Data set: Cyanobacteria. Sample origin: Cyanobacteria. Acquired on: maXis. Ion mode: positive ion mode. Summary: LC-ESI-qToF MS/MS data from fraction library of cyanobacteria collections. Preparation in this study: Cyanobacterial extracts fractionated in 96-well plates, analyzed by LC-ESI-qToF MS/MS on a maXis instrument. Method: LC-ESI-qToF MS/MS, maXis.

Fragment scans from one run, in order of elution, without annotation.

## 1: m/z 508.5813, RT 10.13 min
177.129; 37 | 226.952; 54 | 256.295; 37 | 260.801; 32 | 270.320; 33 | 282.305; 40 | 284.336; 37 | 294.797; 33 | 306.895; 38 | 371.176; 35 | 390.246; 45 | 399.473; 35 | 417.257; 33 | 425.851; 33 | 440.815; 33 | 464.806; 33 | 499.371; 44 | 505.380; 35 | 505.740; 21 | 506.578; 31 | 508.579; 999

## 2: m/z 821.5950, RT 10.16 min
157.102; 72 | 158.966; 79 | 226.956; 64 | 236.917; 79 | 266.862; 89 | 290.242; 75 | 332.848; 81 | 341.237; 75 | 388.859; 87 | 434.798; 91 | 447.897; 77 | 456.852; 73 | 464.059; 77 | 505.273; 77 | 515.882; 81 | 533.276; 73 | 549.326; 72 | 562.710; 101 | 568.129; 77 | 594.880; 73 | 598.906; 75 | 611.002; 72 | 617.058; 70 | 627.365; 89 | 683.181; 77 | 685.418; 72 | 819.554; 54 | 821.594; 999

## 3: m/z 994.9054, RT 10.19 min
121.084; 44 | 136.083; 48 | 158.964; 50 | 225.918; 49 | 226.953; 64 | 288.925; 45 | 329.234; 46 | 339.163; 41 | 372.066; 41 | 399.310; 42 | 409.122; 44 | 414.274; 46 | 417.249; 50 | 443.263; 45 | 499.883; 46 | 522.595; 999 | 523.598; 546 | 523.677; 40 | 524.603; 120 | 526.405; 49 | 526.610; 49 | 539.379; 40 | 628.537; 48 | 660.808; 41 | 702.876; 55 | 728.805; 55 | 991.567; 66 | 994.894; 60

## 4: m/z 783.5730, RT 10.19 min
147.050; 61 | 171.013; 54 | 215.175; 71 | 226.952; 102 | 232.900; 55 | 301.706; 53 | 302.148; 93 | 323.062; 54 | 343.137; 52 | 363.209; 52 | 391.269; 49 | 392.313; 49 | 393.236; 63 | 393.297; 999 | 393.773; 49 | 394.301; 304 | 395.313; 116 | 413.264; 467 | 414.267; 288 | 497.303; 92 | 498.891; 58 | 515.889; 63 | 603.479; 57 | 616.831; 50 | 643.449; 62 | 652.081; 50 | 779.577; 52 | 781.425; 52

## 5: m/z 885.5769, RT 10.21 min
200.092; 40 | 226.954; 75 | 288.036; 42 | 301.141; 42 | 362.917; 54 | 409.106; 40 | 411.482; 66 | 413.265; 298 | 414.267; 126 | 415.267; 61 | 429.246; 50 | 453.288; 42 | 463.100; 41 | 492.360; 41 | 494.564; 715 | 495.300; 999 | 495.422; 45 | 495.562; 191 | 496.301; 374 | 496.569; 132 | 497.321; 66 | 511.286; 52 | 513.297; 49 | 524.931; 39 | 538.317; 50 | 609.276; 44 | 822.734; 44 | 885.565; 83

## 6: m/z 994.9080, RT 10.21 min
158.963; 44 | 226.951; 115 | 302.214; 31 | 349.869; 36 | 357.185; 31 | 365.055; 32 | 385.058; 33 | 410.806; 39 | 413.267; 38 | 415.280; 31 | 442.359; 33 | 462.227; 33 | 474.320; 33 | 520.585; 32 | 521.317; 34 | 522.597; 999 | 523.597; 360 | 524.604; 59 | 532.583; 33 | 593.265; 32 | 602.453; 37 | 702.877; 32 | 781.737; 33 | 862.181; 33 | 877.879; 35 | 884.520; 32 | 992.583; 47 | 994.911; 83

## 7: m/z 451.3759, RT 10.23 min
118.119; 60 | 158.961; 60 | 206.900; 63 | 226.946; 73 | 301.134; 46 | 313.183; 96 | 352.827; 73 | 381.299; 141 | 383.081; 66 | 413.266; 285 | 413.327; 58 | 449.196; 78 | 449.293; 76 | 451.373; 999

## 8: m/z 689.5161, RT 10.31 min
189.129; 115 | 226.955; 74 | 284.839; 106 | 351.076; 80 | 382.240; 91 | 395.133; 87 | 408.422; 80 | 432.274; 80 | 437.771; 76 | 496.445; 76 | 497.830; 89 | 524.831; 87 | 547.829; 85 | 555.413; 67 | 555.848; 82 | 582.758; 87 | 631.645; 80 | 645.450; 85 | 675.484; 87 | 686.440; 54 | 686.497; 98 | 687.433; 78 | 687.515; 54 | 687.564; 111 | 687.636; 132 | 689.516; 999

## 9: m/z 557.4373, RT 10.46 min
161.130; 98 | 190.956; 95 | 199.004; 119 | 245.112; 111 | 264.090; 122 | 282.821; 95 | 284.927; 101 | 341.359; 122 | 355.123; 111 | 408.941; 93 | 430.914; 93 | 444.086; 109 | 444.875; 95 | 446.707; 111 | 454.336; 98 | 486.373; 106 | 514.658; 111 | 554.371; 294 | 554.576; 90 | 554.857; 119 | 554.901; 188 | 555.381; 103 | 555.431; 167 | 555.562; 93 | 557.435; 999

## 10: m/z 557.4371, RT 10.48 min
150.935; 248 | 158.973; 248 | 165.074; 254 | 177.121; 237 | 242.898; 215 | 276.938; 226 | 284.819; 384 | 294.931; 231 | 332.286; 243 | 375.881; 226 | 381.870; 175 | 538.428; 254 | 543.585; 310 | 553.978; 231 | 554.382; 282 | 554.876; 451 | 555.375; 198 | 557.435; 999

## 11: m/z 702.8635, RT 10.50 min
158.963; 264 | 171.021; 128 | 180.062; 101 | 226.950; 999 | 277.177; 96 | 294.940; 213 | 305.128; 92 | 313.268; 96 | 362.926; 397 | 365.264; 94 | 374.308; 99 | 384.004; 94 | 402.223; 92 | 421.696; 119 | 430.915; 880 | 498.900; 258 | 499.358; 110 | 528.141; 103 | 533.745; 94 | 546.977; 96 | 555.735; 125 | 566.891; 157 | 611.475; 99 | 686.583; 92 | 699.498; 92 | 700.502; 128 | 700.620; 94 | 700.659; 96

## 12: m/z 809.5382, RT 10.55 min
123.047; 101 | 226.990; 97 | 239.254; 89 | 301.089; 81 | 313.275; 107 | 315.117; 158 | 318.213; 104 | 336.222; 92 | 356.189; 83 | 362.224; 97 | 373.109; 121 | 497.308; 178 | 498.315; 149 | 499.318; 86 | 553.303; 98 | 569.327; 95 | 583.349; 110 | 625.391; 86 | 639.369; 161 | 640.371; 127 | 709.480; 85 | 721.449; 358 | 722.449; 106 | 723.435; 133 | 791.542; 145 | 792.529; 112 | 807.525; 392 | 809.536; 999

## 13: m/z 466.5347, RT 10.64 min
173.123; 48 | 214.256; 29 | 242.274; 30 | 270.238; 26 | 270.313; 29 | 271.315; 26 | 288.255; 30 | 298.320; 29 | 333.138; 31 | 342.205; 32 | 413.226; 35 | 427.272; 32 | 443.779; 37 | 464.372; 23 | 466.534; 999

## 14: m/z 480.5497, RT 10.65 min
226.952; 66 | 256.309; 63 | 270.313; 41 | 320.859; 46 | 324.194; 42 | 361.141; 44 | 393.299; 39 | 413.299; 49 | 441.287; 40 | 463.940; 49 | 465.382; 41 | 480.548; 999

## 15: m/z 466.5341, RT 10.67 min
158.962; 25 | 166.086; 30 | 172.116; 28 | 227.948; 30 | 242.288; 31 | 326.303; 23 | 331.760; 28 | 400.811; 26 | 429.300; 26 | 447.392; 27 | 464.238; 27 | 464.489; 46 | 464.755; 35 | 466.532; 999

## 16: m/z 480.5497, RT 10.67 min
114.051; 40 | 227.957; 39 | 239.236; 40 | 242.290; 39 | 243.177; 33 | 252.881; 42 | 270.310; 54 | 274.146; 37 | 277.700; 35 | 325.816; 37 | 332.814; 56 | 395.351; 35 | 413.298; 33 | 421.251; 36 | 441.300; 66 | 441.340; 44 | 442.137; 34 | 465.382; 42 | 478.546; 37 | 480.548; 999

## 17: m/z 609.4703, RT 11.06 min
199.175; 84 | 200.952; 78 | 252.865; 80 | 254.285; 99 | 269.957; 78 | 273.140; 103 | 282.311; 185 | 298.114; 84 | 308.883; 80 | 357.184; 105 | 371.157; 93 | 379.303; 82 | 404.941; 76 | 409.137; 74 | 442.920; 93 | 446.887; 82 | 482.775; 111 | 502.913; 111 | 508.566; 80 | 510.413; 76 | 570.407; 74 | 576.381; 80 | 577.370; 80 | 606.393; 118 | 606.626; 162 | 607.427; 135 | 607.487; 122 | 609.468; 999

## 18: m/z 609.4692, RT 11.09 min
170.114; 65 | 171.068; 63 | 200.954; 66 | 240.895; 53 | 273.136; 56 | 282.312; 161 | 310.319; 68 | 311.930; 68 | 327.225; 66 | 336.925; 53 | 358.095; 66 | 383.244; 54 | 435.047; 62 | 447.905; 59 | 455.311; 65 | 498.953; 63 | 520.573; 53 | 536.558; 63 | 539.143; 53 | 546.386; 54 | 570.365; 53 | 572.521; 66 | 594.510; 53 | 606.364; 57 | 606.479; 56 | 607.406; 57 | 607.484; 57 | 609.468; 999

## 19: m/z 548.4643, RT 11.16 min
155.145; 43 | 158.972; 49 | 162.997; 35 | 184.891; 36 | 204.082; 47 | 244.937; 37 | 251.197; 45 | 254.289; 36 | 282.293; 46 | 298.352; 35 | 321.869; 66 | 341.131; 44 | 409.118; 38 | 409.183; 35 | 421.313; 35 | 422.339; 36 | 447.384; 42 | 449.218; 37 | 464.511; 35 | 479.197; 35 | 536.979; 57 | 538.008; 40 | 545.367; 115 | 545.404; 63 | 546.444; 34 | 546.529; 33 | 546.754; 34 | 548.466; 999

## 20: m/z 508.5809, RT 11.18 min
132.101; 13 | 141.055; 10 | 158.967; 12 | 175.116; 12 | 226.981; 12 | 227.165; 13 | 238.254; 31 | 254.288; 11 | 256.300; 22 | 268.309; 12 | 273.137; 18 | 280.263; 10 | 287.246; 14 | 306.891; 11 | 308.879; 10 | 325.809; 10 | 430.912; 10 | 438.496; 13 | 442.332; 13 | 447.898; 10 | 462.171; 12 | 471.095; 10 | 491.081; 10 | 500.173; 11 | 505.389; 17 | 506.088; 12 | 506.542; 34 | 508.581; 999

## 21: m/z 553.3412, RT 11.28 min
216.922; 30 | 226.953; 60 | 244.218; 33 | 255.291; 37 | 259.152; 35 | 264.274; 31 | 268.318; 31 | 277.156; 34 | 283.320; 38 | 309.286; 37 | 409.118; 33 | 441.217; 121 | 442.214; 34 | 464.523; 31 | 492.542; 32 | 496.339; 37 | 496.711; 33 | 497.277; 999 | 497.404; 33 | 498.281; 388 | 520.327; 36 | 532.487; 33 | 534.482; 40 | 536.942; 36 | 550.490; 48 | 550.620; 42 | 551.597; 33 | 551.657; 31

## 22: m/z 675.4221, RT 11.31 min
115.055; 34 | 146.119; 41 | 184.887; 34 | 200.951; 36 | 211.096; 34 | 249.057; 39 | 267.162; 31 | 282.279; 34 | 294.939; 34 | 333.964; 33 | 379.916; 34 | 380.281; 32 | 391.222; 37 | 400.958; 31 | 404.822; 32 | 406.935; 33 | 419.189; 38 | 501.464; 31 | 539.456; 36 | 549.886; 38 | 578.145; 32 | 605.284; 37 | 609.468; 31 | 610.766; 33 | 630.445; 40 | 651.863; 34 | 672.562; 51 | 675.423; 999

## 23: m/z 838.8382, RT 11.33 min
158.964; 123 | 185.891; 76 | 200.946; 72 | 226.950; 999 | 227.012; 102 | 228.959; 76 | 254.279; 72 | 262.875; 74 | 288.932; 92 | 294.938; 154 | 295.964; 74 | 319.090; 74 | 362.930; 287 | 368.028; 82 | 430.916; 170 | 439.175; 92 | 496.871; 78 | 498.899; 121 | 566.891; 242 | 583.888; 92 | 608.894; 96 | 634.876; 242 | 702.858; 174 | 744.632; 74 | 767.568; 78 | 769.582; 80 | 784.751; 82 | 792.341; 76

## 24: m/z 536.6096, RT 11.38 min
102.089; 82 | 226.959; 166 | 243.944; 80 | 264.918; 128 | 269.310; 78 | 270.316; 107 | 284.300; 95 | 284.327; 219 | 285.286; 82 | 298.283; 78 | 308.817; 107 | 312.293; 84 | 363.931; 86 | 371.165; 90 | 434.898; 80 | 471.788; 86 | 482.539; 88 | 489.428; 90 | 499.363; 84 | 503.820; 78 | 504.594; 78 | 517.525; 93 | 520.395; 80 | 520.585; 80 | 522.531; 82 | 533.372; 80 | 534.557; 162 | 536.614; 999

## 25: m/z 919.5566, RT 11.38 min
158.958; 284 | 162.941; 194 | 226.952; 999 | 228.965; 150 | 294.938; 229 | 362.921; 348 | 430.918; 154 | 447.919; 201 | 477.246; 304 | 478.465; 170 | 491.241; 280 | 492.249; 150 | 496.600; 174 | 536.225; 197 | 560.244; 174 | 566.883; 158 | 578.287; 280 | 586.252; 154 | 626.583; 194 | 692.808; 174 | 719.856; 166 | 793.563; 221 | 837.828; 158 | 840.700; 186 | 851.764; 174 | 884.538; 170 | 915.659; 162 | 919.557; 288

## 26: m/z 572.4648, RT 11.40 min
184.897; 46 | 223.133; 34 | 226.949; 134 | 254.142; 39 | 262.253; 40 | 266.775; 49 | 266.957; 34 | 292.958; 34 | 348.147; 41 | 362.914; 65 | 388.962; 42 | 430.911; 57 | 435.041; 37 | 441.301; 36 | 441.798; 40 | 468.805; 42 | 471.109; 41 | 501.790; 49 | 506.961; 41 | 540.848; 42 | 556.952; 36 | 569.349; 66 | 569.460; 36 | 569.701; 38 | 569.847; 41 | 570.059; 38 | 570.338; 92 | 572.467; 999

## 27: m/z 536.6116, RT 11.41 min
93.069; 103 | 186.011; 89 | 211.915; 91 | 229.239; 73 | 266.284; 73 | 269.264; 75 | 280.263; 75 | 282.286; 89 | 283.316; 85 | 284.292; 136 | 286.342; 83 | 336.927; 79 | 366.132; 91 | 408.808; 79 | 428.900; 73 | 446.984; 99 | 469.370; 79 | 489.802; 73 | 494.516; 75 | 502.865; 103 | 507.571; 75 | 520.502; 111 | 522.522; 111 | 533.366; 208 | 533.829; 81 | 534.512; 107 | 534.593; 107 | 536.611; 999

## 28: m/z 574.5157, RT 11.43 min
226.949; 64 | 241.990; 79 | 244.097; 79 | 273.204; 100 | 311.928; 79 | 372.151; 73 | 388.943; 85 | 439.146; 75 | 442.876; 75 | 494.576; 77 | 527.372; 75 | 530.536; 58 | 567.902; 81 | 570.576; 87 | 572.467; 500 | 572.564; 220 | 574.517; 999

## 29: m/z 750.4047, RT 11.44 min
158.962; 165 | 177.015; 104 | 226.951; 303 | 273.142; 100 | 348.281; 85 | 375.955; 91 | 388.854; 85 | 442.812; 81 | 465.455; 110 | 488.161; 127 | 494.564; 108 | 496.379; 95 | 496.570; 87 | 522.581; 100 | 523.587; 119 | 572.464; 89 | 614.511; 83 | 686.443; 81 | 698.468; 81 | 706.502; 87 | 709.380; 999 | 710.382; 619 | 711.378; 785 | 712.385; 329 | 746.841; 276 | 747.856; 148 | 748.123; 95 | 748.633; 89

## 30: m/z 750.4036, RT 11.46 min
160.968; 54 | 189.052; 69 | 226.951; 177 | 253.157; 52 | 284.323; 52 | 294.941; 91 | 307.902; 52 | 362.935; 82 | 383.334; 59 | 430.927; 103 | 495.579; 94 | 521.235; 69 | 523.608; 57 | 529.373; 52 | 548.870; 51 | 646.529; 52 | 658.711; 54 | 690.673; 52 | 693.360; 92 | 709.381; 999 | 710.384; 610 | 711.381; 716 | 712.383; 323 | 724.411; 54 | 746.851; 122 | 748.026; 52 | 748.839; 68 | 748.877; 77

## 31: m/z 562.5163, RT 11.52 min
120.129; 38 | 158.965; 145 | 158.991; 38 | 199.834; 42 | 226.952; 292 | 252.069; 42 | 262.255; 94 | 276.272; 39 | 284.298; 67 | 292.964; 36 | 294.936; 131 | 330.825; 36 | 343.089; 43 | 362.929; 211 | 395.219; 45 | 425.880; 37 | 430.913; 160 | 526.337; 37 | 526.862; 39 | 546.525; 252 | 547.529; 85 | 548.530; 47 | 559.378; 52 | 559.516; 48 | 560.388; 73 | 560.441; 37 | 560.496; 169 | 562.517; 999

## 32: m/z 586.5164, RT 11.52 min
177.068; 108 | 226.949; 78 | 230.806; 84 | 266.284; 74 | 268.181; 72 | 288.821; 96 | 366.034; 106 | 372.274; 80 | 378.885; 124 | 379.915; 84 | 430.916; 90 | 433.111; 80 | 453.895; 108 | 456.817; 90 | 460.325; 78 | 474.160; 78 | 520.436; 70 | 565.539; 68 | 569.834; 72 | 573.818; 72 | 583.399; 60 | 583.463; 134 | 584.377; 130 | 584.470; 64 | 586.515; 999

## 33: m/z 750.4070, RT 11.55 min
226.952; 37 | 430.910; 25 | 613.083; 21 | 693.348; 54 | 694.345; 23 | 695.349; 32 | 709.381; 999 | 710.385; 451 | 711.380; 668 | 712.381; 238 | 713.382; 38 | 746.842; 21 | 747.839; 22 | 750.401; 32

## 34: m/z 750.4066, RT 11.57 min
226.951; 20 | 693.349; 44 | 694.351; 20 | 709.378; 999 | 710.382; 496 | 711.380; 595 | 712.381; 235 | 713.384; 65 | 747.843; 20 | 750.409; 21

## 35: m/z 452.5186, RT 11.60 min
146.113; 71 | 216.928; 108 | 227.953; 73 | 256.303; 47 | 259.025; 127 | 328.191; 69 | 383.307; 61 | 449.375; 56 | 450.370; 64 | 452.517; 999

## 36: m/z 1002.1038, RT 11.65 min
158.966; 105 | 197.964; 77 | 226.952; 556 | 228.962; 101 | 242.925; 79 | 273.140; 79 | 362.932; 85 | 368.983; 91 | 372.113; 89 | 388.861; 77 | 423.104; 81 | 492.493; 83 | 494.564; 999 | 495.570; 294 | 496.573; 263 | 498.891; 77 | 508.532; 163 | 509.609; 77 | 562.088; 83 | 607.559; 83 | 610.929; 91 | 657.337; 77 | 702.861; 106 | 713.985; 93 | 799.809; 79 | 870.811; 99 | 932.746; 79 | 961.552; 85

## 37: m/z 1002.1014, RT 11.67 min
130.992; 80 | 158.955; 96 | 226.953; 245 | 235.141; 76 | 320.888; 100 | 420.880; 74 | 430.911; 150 | 453.772; 168 | 490.530; 78 | 491.292; 90 | 494.564; 999 | 495.567; 485 | 496.576; 116 | 497.022; 88 | 508.548; 98 | 511.885; 74 | 522.604; 112 | 524.827; 112 | 560.471; 82 | 583.888; 76 | 593.304; 74 | 634.869; 120 | 651.386; 74 | 660.725; 118 | 667.835; 78 | 702.873; 112 | 909.545; 90 | 999.657; 116

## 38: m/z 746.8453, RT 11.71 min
693.352; 41 | 694.352; 33 | 709.380; 999 | 710.382; 338 | 711.380; 170 | 746.843; 29

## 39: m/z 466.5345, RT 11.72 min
121.854; 68 | 158.964; 68 | 226.953; 241 | 228.956; 66 | 229.230; 82 | 259.911; 80 | 326.348; 68 | 382.333; 100 | 399.167; 76 | 423.157; 87 | 463.301; 104 | 463.798; 72 | 464.514; 55 | 466.533; 999

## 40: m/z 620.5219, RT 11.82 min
158.967; 71 | 169.049; 71 | 211.090; 88 | 226.949; 63 | 240.272; 77 | 252.881; 69 | 254.282; 85 | 258.889; 79 | 273.143; 61 | 282.323; 67 | 311.297; 67 | 340.348; 79 | 362.933; 102 | 397.213; 81 | 420.883; 77 | 488.887; 67 | 548.413; 67 | 557.473; 73 | 559.435; 81 | 617.468; 117 | 617.603; 69 | 618.365; 98 | 618.426; 154 | 618.476; 102 | 618.534; 136 | 618.628; 138 | 618.672; 100 | 620.523; 999

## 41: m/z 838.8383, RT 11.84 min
133.027; 116 | 154.197; 103 | 158.965; 381 | 174.937; 92 | 213.255; 90 | 226.951; 999 | 227.954; 109 | 251.168; 94 | 273.115; 109 | 277.136; 96 | 293.213; 122 | 294.938; 88 | 333.175; 96 | 362.928; 222 | 409.114; 103 | 430.910; 579 | 461.255; 92 | 494.567; 101 | 498.895; 137 | 522.596; 137 | 546.321; 92 | 566.886; 302 | 614.472; 175 | 634.875; 278 | 702.858; 466 | 703.610; 128 | 773.606; 90 | 778.824; 96

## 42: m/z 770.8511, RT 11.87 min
147.125; 145 | 158.969; 100 | 226.952; 999 | 253.102; 94 | 259.125; 100 | 263.131; 94 | 273.141; 94 | 309.209; 111 | 313.276; 85 | 355.115; 87 | 362.920; 478 | 417.019; 102 | 430.914; 444 | 473.062; 169 | 498.900; 376 | 499.909; 122 | 509.545; 109 | 510.561; 105 | 529.129; 100 | 540.891; 92 | 566.889; 384 | 597.236; 98 | 634.879; 90 | 667.370; 109 | 681.813; 96 | 700.582; 85 | 702.867; 94 | 767.454; 85

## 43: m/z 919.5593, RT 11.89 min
174.937; 117 | 213.148; 107 | 243.944; 176 | 362.927; 114 | 367.333; 139 | 412.773; 132 | 430.914; 241 | 438.500; 241 | 476.243; 139 | 503.246; 154 | 523.593; 171 | 551.267; 328 | 552.265; 117 | 566.886; 134 | 607.250; 112 | 640.277; 147 | 677.989; 112 | 789.986; 164 | 815.550; 278 | 832.552; 154 | 833.556; 112 | 834.561; 129 | 838.824; 127 | 875.567; 206 | 902.558; 169 | 911.051; 112 | 917.575; 350 | 919.557; 999

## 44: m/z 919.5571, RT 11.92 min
226.952; 203 | 378.072; 91 | 378.831; 99 | 381.256; 106 | 430.917; 207 | 465.234; 140 | 503.242; 213 | 504.255; 154 | 551.266; 173 | 552.263; 122 | 565.237; 116 | 613.082; 106 | 640.263; 104 | 682.267; 93 | 790.001; 135 | 790.566; 135 | 814.568; 97 | 815.532; 154 | 832.556; 169 | 833.560; 182 | 841.518; 110 | 852.165; 91 | 875.571; 110 | 885.558; 91 | 901.551; 338 | 902.550; 140 | 917.586; 285 | 919.552; 999

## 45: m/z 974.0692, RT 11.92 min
158.963; 105 | 216.925; 61 | 226.954; 299 | 231.917; 71 | 294.935; 61 | 362.927; 176 | 393.963; 73 | 430.911; 156 | 439.179; 78 | 466.532; 114 | 467.541; 131 | 472.112; 70 | 493.284; 59 | 494.565; 999 | 495.567; 524 | 496.580; 165 | 497.570; 71 | 566.884; 146 | 689.512; 59 | 702.859; 63 | 770.845; 70 | 838.839; 102 | 839.841; 61 | 903.618; 64 | 906.829; 66 | 909.536; 93 | 970.638; 78 | 971.775; 63

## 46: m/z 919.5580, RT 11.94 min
158.964; 133 | 226.951; 289 | 439.512; 95 | 501.224; 151 | 503.245; 145 | 505.239; 82 | 537.235; 112 | 551.262; 179 | 552.274; 194 | 566.887; 122 | 579.247; 115 | 589.238; 105 | 641.295; 96 | 789.970; 95 | 815.539; 139 | 816.546; 87 | 831.548; 112 | 832.550; 278 | 833.559; 108 | 859.537; 151 | 860.531; 87 | 875.562; 182 | 883.534; 118 | 901.552; 240 | 902.559; 192 | 903.540; 107 | 917.581; 304 | 919.558; 999

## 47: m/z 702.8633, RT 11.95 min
158.966; 280 | 179.140; 62 | 226.952; 447 | 227.096; 58 | 242.281; 64 | 262.176; 73 | 267.100; 60 | 274.235; 64 | 294.932; 82 | 313.283; 62 | 362.924; 192 | 379.300; 58 | 392.835; 58 | 394.359; 76 | 416.378; 86 | 430.915; 999 | 430.973; 60 | 431.925; 95 | 432.921; 61 | 498.901; 184 | 542.488; 148 | 563.340; 58 | 566.897; 127 | 568.857; 58 | 632.532; 58 | 685.672; 66 | 699.570; 120 | 700.577; 86

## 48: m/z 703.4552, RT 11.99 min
135.087; 25 | 158.964; 106 | 159.967; 26 | 190.121; 29 | 226.951; 203 | 227.956; 37 | 230.927; 26 | 251.163; 25 | 263.177; 28 | 294.939; 32 | 325.105; 27 | 345.178; 32 | 362.925; 109 | 376.306; 24 | 416.381; 26 | 419.185; 29 | 430.911; 263 | 431.906; 43 | 498.905; 51 | 542.498; 34 | 563.339; 26 | 566.884; 86 | 619.425; 26 | 684.585; 27 | 699.574; 37 | 701.526; 34 | 701.675; 29 | 703.453; 999

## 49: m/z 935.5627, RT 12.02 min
90.973; 103 | 158.961; 154 | 211.970; 140 | 226.952; 999 | 277.199; 96 | 320.861; 107 | 362.930; 127 | 430.922; 174 | 452.519; 127 | 453.517; 90 | 461.214; 107 | 465.229; 127 | 477.269; 137 | 480.242; 90 | 498.902; 127 | 503.242; 254 | 522.595; 90 | 566.891; 117 | 605.281; 236 | 608.281; 98 | 624.200; 90 | 634.877; 123 | 659.285; 98 | 691.298; 137 | 693.281; 127 | 770.863; 107 | 932.605; 92 | 933.568; 279

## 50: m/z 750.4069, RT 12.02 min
158.961; 263 | 173.134; 131 | 226.952; 178 | 268.726; 148 | 273.149; 128 | 277.190; 133 | 298.926; 85 | 321.855; 81 | 368.230; 100 | 406.943; 89 | 430.913; 133 | 447.900; 78 | 480.492; 87 | 495.571; 118 | 511.408; 89 | 566.894; 94 | 617.510; 96 | 655.329; 81 | 685.430; 300 | 693.340; 272 | 709.288; 91 | 709.384; 999 | 710.383; 372 | 711.380; 468 | 712.379; 209 | 733.546; 78 | 747.845; 263 | 748.862; 124

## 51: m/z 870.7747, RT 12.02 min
158.962; 167 | 198.968; 75 | 226.951; 999 | 294.938; 106 | 335.246; 81 | 362.925; 184 | 366.258; 73 | 430.924; 100 | 498.895; 238 | 515.888; 77 | 536.279; 85 | 566.893; 294 | 577.682; 73 | 622.500; 77 | 634.880; 121 | 642.510; 92 | 666.406; 77 | 670.342; 88 | 683.771; 77 | 686.449; 75 | 703.881; 83 | 732.646; 79 | 866.659; 85 | 867.555; 133 | 868.602; 150 | 868.653; 117 | 868.817; 100 | 870.787; 90
